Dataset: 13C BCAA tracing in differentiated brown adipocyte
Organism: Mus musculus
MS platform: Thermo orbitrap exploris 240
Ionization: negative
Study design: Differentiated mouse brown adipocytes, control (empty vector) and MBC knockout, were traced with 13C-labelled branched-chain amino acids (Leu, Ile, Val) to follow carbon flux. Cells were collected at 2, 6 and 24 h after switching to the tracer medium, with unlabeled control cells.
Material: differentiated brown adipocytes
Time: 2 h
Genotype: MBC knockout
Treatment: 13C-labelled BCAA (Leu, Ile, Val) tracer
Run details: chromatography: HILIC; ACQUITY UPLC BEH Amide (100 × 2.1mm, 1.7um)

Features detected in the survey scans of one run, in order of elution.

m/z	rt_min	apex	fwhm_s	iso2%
314.9307	7.78	7.3e4	7	-
180.0639	7.78	7.3e4	22	-
237.9501	7.78	6.8e4	5	-
247.9900	7.78	6.7e4	7	-
174.9548	7.78	6.4e4	5	-
263.0126	7.78	6.1e4	5	-
323.0288	7.79	3.8e5	5	-
613.1402	7.79	3.6e5	3	-
154.0622	7.79	2.2e5	8	-
246.9812	7.79	1.0e5	6	-
283.0287	7.79	7.7e4	7	-
484.0278	7.79	6.3e4	4	-
154.9751	7.82	4.3e5	2	-
216.9575	7.82	2.3e5	6	-
319.0437	7.82	1.9e5	4	-
621.0853	7.82	1.7e5	4	-
301.0332	7.82	1.3e5	4	-
312.9456	7.82	7.3e4	7	-
256.0229	7.82	6.8e4	3	-
326.9613	7.82	6.7e4	7	-
300.0491	7.82	6.3e4	7	-
287.9534	7.82	6.1e4	14	-
88.9880	7.83	9.2e5	7	-
96.9696	7.83	8.5e5	4	-
443.0461	7.83	6.9e5	3	-
566.1234	7.83	5.5e5	6	8
192.0180	7.83	5.0e5	3	-
191.0197	7.83	3.7e5	7	11
288.0060	7.83	2.7e5	4	-
211.0319	7.83	2.7e5	3	-
776.0837	7.83	2.3e5	3	-
465.0281	7.83	1.6e5	4	-
174.9374	7.83	1.6e5	3	-
603.0749	7.83	1.6e5	3	-
452.0362	7.83	1.5e5	2	-
307.9966	7.83	1.2e5	4	-
282.5581	7.83	8.4e4	3	-
120.9808	7.83	8.3e4	4	-
315.0123	7.83	8.2e4	3	-
238.9055	7.83	7.9e4	5	-
470.0470	7.83	7.6e4	4	-
270.9254	7.83	7.6e4	4	-
309.8560	7.83	7.4e4	7	-
212.0327	7.83	7.2e4	3	-
351.9687	7.83	7.2e4	4	-
329.9877	7.83	6.4e4	5	-
118.9986	7.85	4.5e5	3	-
587.0300	7.85	4.1e5	6	-
378.9945	7.85	2.8e5	3	-
232.9524	7.85	2.5e5	5	-
798.0660	7.85	2.5e5	3	-
312.8557	7.85	1.1e5	7	-
399.0096	7.85	9.2e4	3	-
415.9898	7.85	9.0e4	5	-
820.0482	7.85	8.7e4	3	-
306.8570	7.85	8.1e4	6	-
247.9844	7.85	8.0e4	5	-
291.0835	7.85	7.9e4	3	-
166.9750	7.85	7.3e4	4	-
394.9781	7.85	7.3e4	3	-
309.0400	7.85	6.3e4	6	-
487.0101	7.85	6.2e4	4	-
314.9654	7.86	3.0e5	7	-
314.0137	7.86	2.6e5	6	-
288.9497	7.86	2.3e5	13	-
303.0835	7.86	1.7e5	3	-
294.9350	7.86	1.7e5	7	-
455.0473	7.86	1.5e5	4	-
310.9299	7.86	1.2e5	7	-
347.0392	7.86	1.1e5	4	-
248.9837	7.86	1.0e5	6	-
262.9532	7.86	1.0e5	4	-
396.0163	7.86	8.4e4	6	-
313.9691	7.86	8.0e4	6	-
310.8550	7.86	7.8e4	7	-
297.0035	7.87	1.5e5	3	-
189.0405	7.87	1.0e5	6	-
588.1055	7.87	7.3e4	4	-
289.0679	7.89	9.2e5	3	-
236.0234	7.89	4.7e5	3	-
271.0573	7.89	2.1e5	4	-
467.0349	7.89	2.1e5	4	-
129.0194	7.89	8.9e4	4	-
209.0091	7.89	6.4e4	3	-
260.0412	7.90	1.2e5	4	-
273.0382	7.90	6.3e4	4	-
175.0248	7.91	2.0e5	4	-
359.0638	7.93	5.4e5	4	-
441.0672	7.93	1.5e5	4	-
561.1082	7.96	7.2e4	3	-
278.0006	7.97	3.2e5	14	-
154.0622	7.97	2.3e5	18	-
354.0608	7.98	8.8e5	4	-
208.9346	7.98	2.6e5	27	-
376.0428	7.98	2.1e5	3	-
154.9474	7.98	1.8e5	27	-
398.0248	7.98	1.0e5	3	-
210.9316	7.98	1.0e5	27	-
237.9501	7.98	9.7e4	16	-
181.0094	7.98	8.3e4	20	-
247.9900	7.98	7.6e4	17	-
588.0752	8.00	1.5e5	3	-
313.9311	8.01	5.4e5	12	-
146.9660	8.01	1.3e5	11	-
246.9812	8.01	1.1e5	27	-
174.9548	8.01	9.8e4	17	-
263.0126	8.01	7.8e4	18	-
143.9914	8.01	6.2e4	18	-
116.9286	8.03	3.4e5	20	-
259.0225	8.03	1.6e5	5	-
232.9247	8.03	1.3e5	22	-
580.0590	8.03	9.2e4	4	-
154.9751	8.04	3.4e5	5	-
196.9943	8.04	1.5e5	27	-
207.0420	8.04	1.4e5	4	-
305.0233	8.04	9.0e4	28	-
238.8701	8.04	6.7e4	29	-
426.0219	8.05	4.5e5	7	-
677.1130	8.05	1.3e5	3	-
448.0040	8.05	1.2e5	6	-
438.0206	8.05	7.0e4	3	-
117.0194	8.07	3.6e5	5	10
161.0091	8.07	1.8e5	5	16
322.0448	8.07	7.3e4	5	-
166.9751	8.08	1.9e5	5	-
244.9525	8.08	7.3e4	4	-
78.9590	8.10	3.9e5	11	-
261.0729	8.10	1.8e5	3	-
310.9576	8.10	1.5e5	4	-
214.9419	8.10	1.5e5	8	-
176.9570	8.10	1.4e5	6	-
254.9004	8.10	1.3e5	5	-
258.9602	8.10	1.2e5	7	-
155.0018	8.11	9.4e5	7	-
338.0666	8.11	2.6e5	3	-
362.0502	8.11	8.5e4	4	-
196.9761	8.12	4.1e5	4	-
247.0572	8.12	1.5e5	3	-
194.0297	8.12	1.1e5	4	-
317.0281	8.15	1.4e5	3	-
260.9758	8.15	1.2e5	20	-
577.0117	8.15	1.1e5	5	-
158.9934	8.15	7.5e4	3	-
178.9727	8.16	2.2e5	7	-
412.0683	8.16	1.2e5	2	-
96.9696	8.18	6.4e5	8	-
154.0622	8.18	2.0e5	32	-
402.9945	8.18	1.7e5	4	-
173.0091	8.18	1.1e5	30	-
189.0041	8.18	9.7e4	5	-
282.9578	8.18	8.8e4	16	-
111.0088	8.19	2.5e5	26	-
441.0329	8.19	9.9e4	6	-
289.1155	8.19	8.4e4	2	-
184.0016	8.19	8.3e4	4	-
191.0243	8.19	7.6e4	13	-
191.0141	8.19	7.3e4	10	-
218.9466	8.19	7.2e4	4	-
292.9947	8.19	7.1e4	7	-
140.0118	8.21	2.8e5	3	-
191.0152	8.21	9.3e4	7	-
178.9727	8.22	2.2e5	30	-
222.0149	8.22	1.8e5	7	-
610.1133	8.22	8.3e4	5	-
259.9707	8.22	8.1e4	7	-
237.9886	8.22	6.7e4	7	-
304.0181	8.23	8.6e4	7	-
259.0225	8.26	1.9e5	4	-
191.0255	8.26	9.6e4	4	-
469.0266	8.26	8.7e4	2	-
202.0831	8.26	8.4e4	8	-
202.0860	8.26	6.4e4	6	-
292.9471	8.27	6.6e5	2	-
101.0244	8.27	3.9e5	39	-
601.0093	8.27	3.6e5	3	-
289.0101	8.27	1.4e5	3	-
622.9912	8.27	1.4e5	3	-
425.0804	8.27	1.1e5	8	-
376.0295	8.27	9.5e4	2	-
495.9565	8.27	7.5e4	5	-
161.0455	8.31	2.6e5	3	-
121.0885	8.31	2.6e5	3	-
582.1186	8.31	1.1e5	2	-
527.9708	8.33	5.8e5	4	-
587.9793	8.33	3.5e5	4	11
549.9527	8.33	1.7e5	4	-
293.4861	8.33	1.5e5	2	-
263.4754	8.33	1.4e5	3	-
184.9857	8.33	1.3e5	18	-
214.9419	8.33	1.3e5	11	-
609.9612	8.33	1.2e5	3	-
516.9735	8.33	9.4e4	2	-
305.0451	8.33	8.6e4	30	-
603.9558	8.33	7.7e4	3	-
254.9005	8.33	7.7e4	9	-
235.9916	8.33	7.7e4	20	-
576.0275	8.33	7.4e4	5	-
312.9190	8.34	3.1e5	4	-
408.9576	8.34	1.6e5	3	-
422.0873	8.34	1.5e5	2	-
